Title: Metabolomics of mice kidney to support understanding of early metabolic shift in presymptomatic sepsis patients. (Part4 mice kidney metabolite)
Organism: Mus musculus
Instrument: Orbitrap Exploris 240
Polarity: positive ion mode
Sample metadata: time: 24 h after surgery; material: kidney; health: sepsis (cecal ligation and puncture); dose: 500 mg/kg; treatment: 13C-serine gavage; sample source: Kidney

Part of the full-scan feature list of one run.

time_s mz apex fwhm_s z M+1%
496 304.300 6.9e5 3 - -
496 263.081 5.4e5 3 - -
496 557.349 2.0e6 3 2 64
496 579.362 1.8e6 3 - -
496 513.322 1.8e6 3 2 53
496 229.143 6.7e5 3 - -
497 337.075 3.2e6 3 1 22
497 315.093 2.8e6 3 1 23
497 224.062 2.1e6 3 - -
497 299.062 1.9e6 3 - -
497 332.120 1.7e6 3 1 25
497 225.061 1.6e6 3 - -
497 298.082 1.5e6 3 - -
497 491.309 1.4e6 3 2 59
497 288.253 9.9e5 3 - -
497 299.078 9.0e5 3 - -
497 447.283 8.5e5 3 - -
497 469.798 6.7e5 3 - -
497 353.049 5.5e5 3 - -
497 346.135 5.1e5 3 - -
497 225.043 4.8e5 3 - -
497 281.051 4.5e5 3 - -
497 288.290 1.5e6 3 1 19
497 268.227 5.7e5 5 - -
497 788.479 5.3e5 3 - -
497 744.453 5.1e5 3 - -
499 667.414 8.6e5 4 2 69
499 325.201 5.6e5 3 - -
499 185.154 4.4e5 3 - -
500 601.375 2.8e6 3 2 72
500 623.388 2.1e6 3 2 64
500 645.401 1.4e6 3 2 73
500 135.117 4.9e5 4 - -
501 249.183 1.7e6 3 - -
501 189.073 1.4e6 60 1 8
501 209.190 1.2e6 3 - -
501 191.179 1.0e6 4 - -
501 310.201 6.4e5 3 - -
501 491.309 3.3e6 3 2 59
501 327.078 2.3e6 3 1 21
501 221.117 4.4e5 4 - -
502 469.296 2.9e6 3 2 57
502 447.283 2.3e6 4 2 54
502 425.270 1.4e6 3 2 57
502 832.505 1.3e6 3 1 49
502 294.206 9.9e5 3 - -
502 876.533 9.6e5 3 1 45
502 272.258 6.9e5 4 - -
502 920.558 5.9e5 3 1 47
503 700.427 2.4e6 3 1 39
503 744.453 2.2e6 3 1 41
503 788.480 1.6e6 3 1 51
503 231.159 1.5e6 3 1 15
503 175.096 7.4e5 3 - -
503 403.257 7.3e5 3 2 45
503 436.270 4.5e5 3 - -
503 211.169 4.3e5 10 - -
503 656.401 2.0e6 3 1 37
503 612.374 1.7e6 3 1 36
503 568.348 1.4e6 3 1 31
503 524.322 8.8e5 3 - -
503 480.296 6.3e5 3 - -
504 309.206 1.7e6 4 - -
504 297.204 6.3e5 57 - -
505 345.275 2.8e6 3 1 19
506 239.164 1.7e6 3 1 14
507 310.201 6.7e5 3 - -
507 198.185 1.4e6 3 - -
508 301.248 6.3e5 3 - -
509 324.275 3.0e6 3 1 17
509 291.196 9.7e5 3 1 19
509 331.188 9.6e5 3 1 19
510 365.278 1.5e6 3 1 23
510 240.232 5.3e5 3 - -
511 280.248 8.0e5 4 - -
511 161.096 2.9e6 3 1 14
511 277.180 2.7e6 3 1 17
511 203.107 1.6e6 3 1 14
511 221.117 1.1e6 4 1 14
511 238.144 6.4e5 3 - -
511 263.222 4.4e5 5 - -
512 354.285 1.8e6 4 1 20
517 256.300 8.4e5 5 1 18
517 235.169 1.2e6 3 - -
520 171.102 3.0e6 3 1 11
520 267.157 8.2e5 3 - -
520 189.112 6.0e5 3 - -
520 129.055 5.8e5 3 - -
520 87.044 5.8e5 3 - -
520 682.291 5.7e5 57 1 35
521 337.235 5.8e5 3 - -
521 297.243 4.5e5 4 - -
522 332.280 4.7e5 3 - -
522 382.296 4.7e5 3 - -
522 315.264 7.7e5 6 1 18
525 212.201 4.4e5 4 - -
526 249.185 3.3e6 4 1 16
526 161.096 4.8e5 4 - -
527 451.276 1.2e6 5 1 26
528 107.587 4.5e5 3 - -
528 841.654 3.3e6 3 - -
528 429.340 2.9e6 3 - -
528 879.551 1.9e6 3 1 57
528 540.269 1.8e6 3 1 35
528 91.738 1.8e6 3 - -
528 863.587 1.8e6 3 1 53
528 467.240 1.7e6 3 1 37
528 376.293 1.6e6 4 - -
528 93.628 1.2e6 3 - -
528 94.180 1.1e6 3 - -
528 93.853 1.1e6 3 - -
528 213.149 8.1e5 5 - -
528 412.336 6.8e5 3 - -
528 846.611 6.6e5 3 - -
528 513.245 6.5e5 4 - -
528 868.656 6.2e5 4 - -
528 457.358 6.0e5 3 - -
528 474.354 4.6e5 4 - -
529 315.301 1.6e6 3 1 18
529 444.362 1.4e6 5 1 28
529 203.086 1.3e6 3 - -
529 413.320 9.5e5 3 - -
529 824.627 9.3e5 3 - -
529 394.303 7.7e5 3 - -
529 657.428 7.2e5 3 2 91
529 581.233 6.4e5 5 - -
529 316.321 6.4e5 3 - -
529 503.290 5.0e5 5 - -
529 646.436 4.8e5 3 - -
529 613.170 4.6e5 5 - -
530 783.553 2.0e6 3 - -
530 778.599 7.9e5 3 - -
530 267.172 6.6e5 3 - -
530 257.211 1.3e6 3 - -
530 366.285 7.8e5 3 - -
530 349.259 6.7e5 3 - -
530 248.258 5.7e5 3 - -
531 91.054 3.6e6 3 1 9
531 310.311 1.2e6 13 1 30
531 387.214 7.4e5 3 - -
532 335.125 1.3e6 3 1 18
532 163.039 1.5e6 5 - -
532 265.216 5.2e5 4 - -
532 195.102 4.8e5 4 - -
533 266.209 1.3e6 4 - -
533 269.248 4.7e5 5 - -
535 361.222 1.8e6 3 1 18
535 383.204 9.0e5 3 1 17
536 129.055 7.1e5 3 - -
536 223.064 1.8e6 3 - -
536 222.183 1.5e6 3 1 15
536 167.055 1.2e6 3 - -
536 371.101 9.8e5 3 1 33
536 298.082 7.1e5 4 - -
536 299.062 6.5e5 3 - -
536 299.079 5.4e5 3 - -
536 411.094 5.1e5 3 - -
536 149.045 4.5e5 3 - -
538 317.115 5.4e5 3 - -
538 181.050 4.6e5 4 - -
539 233.211 5.2e5 4 - -
540 185.117 2.1e6 4 1 9
541 399.235 7.2e5 4 - -
542 271.227 1.4e6 5 1 15
542 285.242 6.9e5 5 - -
543 297.204 3.2e6 4 1 17
543 275.222 6.7e5 4 - -
543 275.258 6.4e5 4 - -
543 292.285 6.1e5 4 - -
544 191.086 2.1e6 3 1 17
544 233.190 9.9e5 3 - -
544 750.666 4.3e5 6 - -
545 380.301 2.9e6 3 1 16
545 719.492 8.0e5 3 1 43
545 790.811 5.9e5 9 - -
545 392.281 5.5e5 5 - -
546 397.237 5.8e5 6 - -
546 792.256 4.5e5 9 - -
547 297.082 1.0e6 4 1 21
547 321.167 6.9e5 3 - -
547 886.729 5.2e5 13 - -
547 299.062 4.4e5 3 - -
548 200.201 1.2e6 5 - -
548 710.584 5.9e5 7 - -
548 745.771 4.9e5 5 - -
548 416.368 2.8e6 3 1 28
548 709.185 2.2e6 12 - -
548 421.323 8.7e5 3 - -
548 363.320 5.7e5 3 - -
548 791.144 5.4e5 16 - -
549 709.036 6.1e5 6 - -
549 748.931 4.9e5 9 - -
549 440.268 2.8e6 3 1 22
549 788.205 1.7e6 12 - -
549 710.435 9.6e5 12 - -
549 423.242 6.3e5 3 - -
549 712.180 5.4e5 8 - -
549 792.535 4.5e5 7 - -
549 786.870 4.4e5 7 - -
550 443.205 2.4e6 3 1 18
550 336.311 2.3e6 3 - -
550 421.223 1.2e6 3 - -
550 416.268 1.1e6 3 - -
550 319.284 9.1e5 3 - -
550 675.700 8.9e5 10 - -
550 459.179 7.7e5 3 - -
550 837.446 6.3e5 11 - -
550 247.227 6.3e5 7 - -
550 887.915 4.4e5 5 - -
551 709.336 2.6e6 10 1 36
551 886.104 8.0e5 14 - -
551 747.562 7.9e5 9 - -
551 748.772 5.5e5 10 - -
551 676.608 5.2e5 4 - -
551 787.092 5.1e5 9 - -
551 787.872 3.1e6 13 1 11
551 709.584 8.5e5 10 - -
551 788.373 6.2e5 11 2 53
551 682.291 6.2e5 9 - -
551 750.506 6.1e5 7 - -
551 748.717 5.1e5 8 - -
551 326.378 4.4e5 3 - -
551 837.506 4.4e5 17 - -
552 746.827 2.0e6 8 1 49
552 291.253 1.0e6 8 - -
552 747.932 8.4e5 12 - -
552 789.427 8.4e5 9 - -
552 788.427 8.1e5 4 - -
552 790.923 7.4e5 16 - -
552 711.483 6.8e5 8 - -
552 835.276 6.5e5 9 - -
552 788.484 6.2e5 7 2 111
552 427.267 6.0e5 5 - -
552 792.478 5.4e5 6 - -
552 708.985 5.1e5 11 - -
553 746.616 3.3e6 13 1 38
553 710.385 1.2e6 11 - -
553 746.879 1.2e6 14 - -
553 886.542 1.1e6 9 - -
553 945.242 1.1e6 4 - -
553 747.668 1.0e6 8 - -
553 886.605 1.0e6 12 - -
553 710.485 8.1e5 9 - -
553 790.867 7.4e5 5 - -
553 308.280 5.3e5 7 - -
553 335.279 5.2e5 8 - -
553 352.306 5.0e5 8 - -
553 746.405 3.0e6 10 1 14
553 746.353 1.7e6 7 - -
553 886.479 1.6e6 11 1 43
553 273.185 1.3e6 4 - -
553 675.606 1.1e6 8 - -
553 787.705 1.1e6 11 - -
553 789.371 8.8e5 11 - -
553 834.804 7.6e5 7 - -
553 749.610 7.1e5 13 - -
553 749.454 6.9e5 13 - -
553 712.081 5.9e5 10 - -
553 745.878 5.3e5 7 - -
553 836.921 5.0e5 10 - -
554 709.436 2.6e6 12 - -
554 886.354 2.3e6 9 - -
554 834.158 2.1e6 12 - -
554 886.417 1.8e6 9 - -
554 789.149 1.3e6 11 1 43
554 709.536 1.3e6 11 1 69
554 791.035 1.2e6 5 - -
554 675.558 1.2e6 10 - -
554 835.805 1.2e6 7 - -
554 789.316 1.2e6 8 - -
554 675.463 1.1e6 10 3 74
554 886.667 8.6e5 8 - -
554 835.746 8.6e5 10 - -
554 945.175 8.5e5 8 - -
554 675.415 7.4e5 9 3 114
554 709.635 7.2e5 3 - -
554 791.088 6.7e5 5 - -
554 711.434 5.6e5 8 2 139
554 946.446 5.0e5 7 - -
554 708.582 4.5e5 5 - -
555 709.285 3.1e6 12 1 32
555 834.393 2.9e6 12 1 32
555 787.815 2.8e6 7 3 106
555 746.774 2.1e6 12 1 49
555 709.135 1.7e6 15 - -
555 886.166 1.6e6 7 - -
555 675.653 1.5e6 7 - -
555 749.506 1.4e6 3 - -
555 834.628 1.1e6 9 - -
555 789.093 1.0e6 9 - -
555 789.204 1.0e6 12 1 70
555 835.627 1.0e6 7 - -
555 834.040 9.9e5 12 - -
555 790.978 9.8e5 12 - -
555 750.033 8.3e5 3 - -
555 749.559 8.1e5 10 - -
555 945.643 7.9e5 6 - -
555 749.085 7.5e5 7 - -
555 708.486 5.8e5 12 - -
555 887.789 5.2e5 11 - -
555 792.589 5.2e5 14 - -
555 889.662 5.1e5 8 - -
555 838.738 4.8e5 10 - -
555 711.331 4.4e5 7 2 111
555 415.210 4.4e5 4 - -
555 380.337 3.2e6 3 1 22
555 460.294 2.9e6 3 1 26
555 834.334 2.8e6 9 1 41
555 709.235 2.8e6 9 - -
555 834.511 2.4e6 9 1 46
555 183.174 2.2e6 4 - -
555 834.098 2.0e6 11 - -
555 886.291 1.9e6 7 - -
555 359.243 1.8e6 5 - -
555 709.486 1.7e6 9 - -
555 945.377 1.6e6 4 - -
555 292.248 1.3e6 4 - -
555 394.280 1.2e6 5 - -
555 709.085 1.2e6 13 - -
555 487.232 1.2e6 5 - -
555 945.577 1.1e6 5 1 52
555 749.348 1.0e6 6 - -
555 465.249 1.0e6 3 - -
555 746.299 1.0e6 9 - -
555 749.401 9.7e5 10 - -
555 945.310 9.7e5 9 - -
555 887.666 8.3e5 7 - -
555 887.604 7.8e5 4 - -
555 748.666 6.8e5 8 - -
555 675.366 6.7e5 6 - -
555 746.985 6.5e5 9 - -
555 711.381 6.1e5 6 - -
555 945.114 6.1e5 8 3 169
555 708.375 6.0e5 4 - -
555 833.214 5.9e5 6 - -
555 363.311 5.9e5 3 - -
555 747.985 5.7e5 10 - -
555 886.042 5.4e5 12 - -
555 945.710 5.3e5 13 - -
555 792.366 5.1e5 10 - -
555 743.455 4.9e5 4 - -
555 676.699 4.8e5 12 - -
555 833.921 4.5e5 11 - -
556 746.510 3.7e6 12 1 24
556 746.721 2.9e6 12 1 66
556 571.418 2.8e6 3 1 35
556 709.386 2.8e6 12 - -
556 313.178 2.2e6 4 1 19
556 787.760 1.9e6 5 3 190
556 788.260 1.9e6 10 1 64
556 886.229 1.8e6 9 1 16
556 749.296 1.1e6 5 - -
556 746.931 9.3e5 9 - -
556 887.354 8.7e5 8 - -
556 747.877 8.5e5 8 - -
556 946.645 8.2e5 6 - -
556 749.243 7.5e5 3 - -
556 837.565 6.8e5 9 - -
556 711.981 6.6e5 12 - -
556 887.727 6.1e5 17 - -
556 837.624 5.8e5 14 - -
556 203.086 5.7e5 9 - -
556 792.201 5.7e5 10 - -
556 833.332 5.6e5 10 - -
556 838.798 5.2e5 7 - -
556 886.793 5.2e5 9 - -
556 95.085 4.6e5 3 - -
556 711.633 4.5e5 6 2 129
557 675.510 1.4e6 8 - -
557 945.509 1.1e6 5 - -
557 838.623 9.6e5 3 - -
557 835.863 8.6e5 9 - -
557 788.316 8.3e5 14 - -
557 712.031 7.9e5 4 1 43
557 835.687 7.6e5 11 - -
557 946.841 6.8e5 9 - -
557 946.908 6.1e5 5 - -
557 887.541 6.0e5 11 - -
557 790.591 5.9e5 10 - -
557 790.756 5.0e5 5 - -
557 310.238 4.4e5 3 - -
557 834.569 1.2e6 12 1 85
557 709.036 9.6e5 3 - -
557 833.981 9.1e5 10 - -
557 268.227 9.1e5 4 - -
557 191.179 8.5e5 3 - -
557 834.686 7.1e5 7 - -
557 787.651 6.4e5 5 - -
557 749.191 5.6e5 3 - -
557 711.881 5.5e5 14 - -
557 709.686 5.1e5 9 2 124
557 786.926 4.5e5 15 - -
557 745.666 4.4e5 5 - -
558 887.852 6.9e5 8 - -
559 710.235 6.8e5 15 - -
559 373.306 6.3e5 3 - -
560 504.320 3.4e6 4 1 24
560 531.258 7.3e5 3 - -
560 429.319 6.8e5 3 - -
561 387.274 4.8e5 9 - -
